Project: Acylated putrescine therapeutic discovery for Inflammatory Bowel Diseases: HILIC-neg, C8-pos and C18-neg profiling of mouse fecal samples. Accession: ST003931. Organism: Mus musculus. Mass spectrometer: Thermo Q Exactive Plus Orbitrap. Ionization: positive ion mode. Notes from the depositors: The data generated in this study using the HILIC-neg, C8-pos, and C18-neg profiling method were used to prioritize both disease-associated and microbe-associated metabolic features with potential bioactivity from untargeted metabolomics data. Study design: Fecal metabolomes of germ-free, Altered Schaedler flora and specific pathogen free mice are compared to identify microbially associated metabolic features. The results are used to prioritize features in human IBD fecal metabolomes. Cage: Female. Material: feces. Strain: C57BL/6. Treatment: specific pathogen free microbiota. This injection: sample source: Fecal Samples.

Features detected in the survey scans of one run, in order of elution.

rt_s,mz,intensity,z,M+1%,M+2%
498,709.767,3.1e5,-,-,-
498,769.572,1.8e6,1,20,-
498,451.412,1.3e6,1,28,-
498,640.224,1.2e6,-,-,-
498,446.457,7.9e5,1,31,-
498,833.280,7.9e5,-,-,-
498,429.430,6.5e5,1,26,-
498,687.754,5.3e5,-,-,-
498,306.277,4.6e5,-,-,-
498,734.532,4.0e5,-,-,-
498,688.005,3.9e5,-,-,-
498,755.231,1.3e6,-,-,-
498,628.967,8.3e5,2,117,-
498,847.621,7.6e5,3,79,-
498,833.614,4.6e5,-,-,-
498,698.510,4.2e5,-,-,-
498,238.067,3.6e5,-,-,-
499,581.436,1.8e6,-,-,-
499,629.218,1.3e6,2,39,-
499,769.907,1.3e6,-,-,-
499,512.447,5.8e5,1,38,-
499,832.532,5.4e5,1,50,-
499,698.761,4.5e5,-,-,-
499,726.589,4.1e5,1,45,-
499,549.409,3.8e5,-,-,-
499,755.900,3.3e5,-,-,-
499,237.075,7.7e5,-,-,-
499,755.566,7.6e5,-,-,-
499,748.570,7.2e5,1,50,-
499,550.417,5.8e5,-,-,-
499,552.430,3.9e5,-,-,-
499,566.551,3.5e5,1,43,-
500,832.611,7.5e5,3,123,-
500,563.503,4.8e5,1,44,-
500,895.986,2.9e5,3,111,-
500,804.551,1.4e6,1,47,-
500,570.681,1.0e6,-,-,-
500,617.961,9.1e5,1,33,-
500,676.748,6.3e5,-,-,-
500,582.439,6.2e5,-,-,-
500,752.544,6.0e5,-,-,-
500,578.512,1.8e6,1,36,7
500,551.424,8.5e5,-,-,-
500,690.552,1.6e6,1,47,-
500,817.936,8.5e5,-,-,-
500,741.225,5.6e5,-,-,-
501,618.462,1.2e6,-,-,-
501,618.211,1.4e6,2,43,-
501,559.424,1.0e6,2,97,-
501,676.497,4.6e5,2,128,-
501,570.430,7.9e5,-,-,-
501,687.503,3.5e5,-,-,-
501,754.563,1.6e6,-,-,-
501,607.205,1.3e6,-,-,-
501,559.675,1.2e6,2,40,-
501,818.270,1.1e6,3,85,-
501,285.242,9.4e5,1,19,-
501,571.183,4.1e5,-,-,-
501,715.549,3.9e5,1,57,-
501,677.250,3.9e5,-,-,-
501,681.510,3.0e5,1,43,-
502,666.243,4.0e5,-,-,-
502,881.978,3.4e5,-,-,-
502,740.890,1.0e6,-,-,-
502,803.260,9.0e5,3,137,-
502,606.954,8.9e5,-,-,-
502,665.992,8.1e5,-,-,-
502,665.741,7.2e5,-,-,-
502,564.536,6.5e5,-,-,-
502,568.494,4.7e5,1,38,-
503,556.473,7.9e5,-,-,-
503,662.593,7.6e5,1,43,-
503,607.456,1.2e6,-,-,-
503,781.573,6.4e5,-,-,-
503,600.556,6.3e5,1,41,-
503,537.488,3.0e5,-,-,-
503,713.522,2.9e5,-,-,-
504,700.489,1.1e6,1,36,-
504,804.263,5.0e5,-,-,-
504,622.538,4.3e5,-,-,-
504,867.303,5.2e5,-,-,-
504,607.706,5.1e5,-,-,-
504,583.451,3.7e5,1,50,-
504,722.471,3.5e5,-,-,-
504,654.486,7.7e5,1,29,-
504,655.236,5.1e5,-,-,-
504,866.634,4.5e5,3,122,-
504,852.962,3.6e5,-,-,-
505,562.520,1.8e6,1,45,-
505,796.593,6.3e5,1,49,-
505,723.518,5.4e5,1,70,-
505,585.504,3.8e5,-,-,-
505,801.549,1.7e6,1,51,14
505,788.585,1.2e6,3,128,-
505,551.504,7.9e5,-,-,-
505,279.232,6.4e5,1,21,-
505,852.628,6.3e5,-,-,-
505,727.572,5.4e5,-,-,-
505,596.198,1.2e6,2,46,-
505,654.735,1.0e6,-,-,-
505,493.422,8.6e5,-,-,-
505,654.986,8.3e5,-,-,-
505,746.578,3.1e5,1,46,-
505,488.468,5.7e5,1,36,-
505,855.617,5.3e5,-,-,-
505,471.441,3.3e5,-,-,-
506,584.562,7.1e5,-,-,-
506,606.543,6.4e5,1,47,-
506,751.533,6.0e5,-,-,-
506,449.154,3.5e5,-,-,-
506,643.728,1.2e6,2,49,-
506,595.948,8.5e5,-,-,-
506,585.693,4.6e5,-,-,-
506,494.426,3.5e5,-,-,-
506,554.551,3.2e5,1,47,-
506,633.223,5.9e5,-,-,-
506,702.265,4.6e5,-,-,-
506,691.007,4.0e5,-,-,-
506,596.449,1.0e6,-,-,-
506,585.443,1.0e6,-,-,-
506,851.959,6.6e5,-,-,-
506,721.557,4.5e5,1,28,-
507,546.488,5.1e5,-,-,-
507,511.354,4.4e5,-,-,-
507,675.496,4.2e5,-,-,-
507,770.569,3.8e5,-,-,-
507,518.457,3.7e5,1,30,-
507,633.475,3.6e5,-,-,-
507,585.565,3.0e5,-,-,-
507,773.910,1.6e6,3,104,-
507,837.952,7.4e5,-,-,-
507,713.447,5.2e5,3,137,-
507,838.286,3.3e5,-,-,-
507,572.504,3.3e5,1,34,-
507,556.614,3.2e5,-,-,-
507,632.722,1.3e6,-,-,-
507,643.477,9.9e5,2,104,-
507,632.471,9.1e5,2,113,-
507,549.449,9.0e5,1,41,-
507,720.555,8.9e5,-,-,-
507,962.818,8.0e5,1,62,26
507,810.733,4.8e5,1,46,-
507,499.374,4.2e5,-,-,-
507,965.617,3.6e5,1,61,-
507,1070.670,3.4e5,-,-,-
507,702.014,3.4e5,-,-,-
507,733.523,3.4e5,-,-,-
508,544.494,8.1e5,-,-,-
508,852.293,7.9e5,-,-,-
508,680.252,7.5e5,-,-,-
508,574.687,6.7e5,-,-,-
508,691.509,3.9e5,2,50,-
508,585.192,1.2e6,-,-,-
508,774.913,6.1e5,-,-,-
508,691.258,5.8e5,2,46,-
508,836.565,4.0e5,1,54,-
508,900.991,3.6e5,-,-,-
508,750.585,8.1e5,1,46,16
508,535.472,4.4e5,-,-,-
508,823.611,4.4e5,-,-,-
508,1069.667,3.7e5,2,111,-
508,545.497,3.5e5,-,-,-
509,584.941,9.7e5,1,21,-
509,823.277,8.9e5,-,-,-
509,837.283,6.5e5,3,135,-
509,680.001,5.1e5,-,-,-
509,680.754,3.7e5,-,-,-
509,728.604,3.6e5,-,-,-
509,486.452,3.6e5,1,39,-
509,561.344,3.4e5,-,-,-
509,734.579,1.6e6,1,42,-
509,573.934,1.2e6,2,103,-
509,822.608,8.7e5,3,113,-
509,621.465,9.9e5,2,98,-
509,807.932,9.0e5,-,-,-
509,552.503,4.3e5,1,50,-
509,495.477,4.2e5,-,-,-
509,886.651,3.9e5,-,-,-
509,574.185,1.4e6,-,-,-
509,621.715,1.4e6,2,38,-
509,669.496,7.0e5,-,-,-
509,395.367,4.7e5,1,43,-
509,715.488,4.4e5,-,-,-
510,700.609,1.2e6,1,40,-
510,314.277,8.6e5,-,-,-
510,707.523,8.1e5,1,51,-
510,512.504,7.1e5,-,-,-
510,846.546,3.2e5,1,54,-
510,669.245,8.1e5,-,-,-
510,515.413,5.2e5,1,46,-
510,532.439,1.4e6,1,33,-
510,693.507,1.1e6,1,54,-
510,901.326,3.0e5,-,-,-
510,647.984,3.0e5,-,-,-
510,781.554,1.5e6,-,-,-
510,463.451,5.3e5,-,-,-
510,721.523,5.0e5,-,-,-
510,808.935,5.0e5,-,-,-
510,537.395,4.9e5,1,40,-
511,610.458,8.3e5,2,114,-
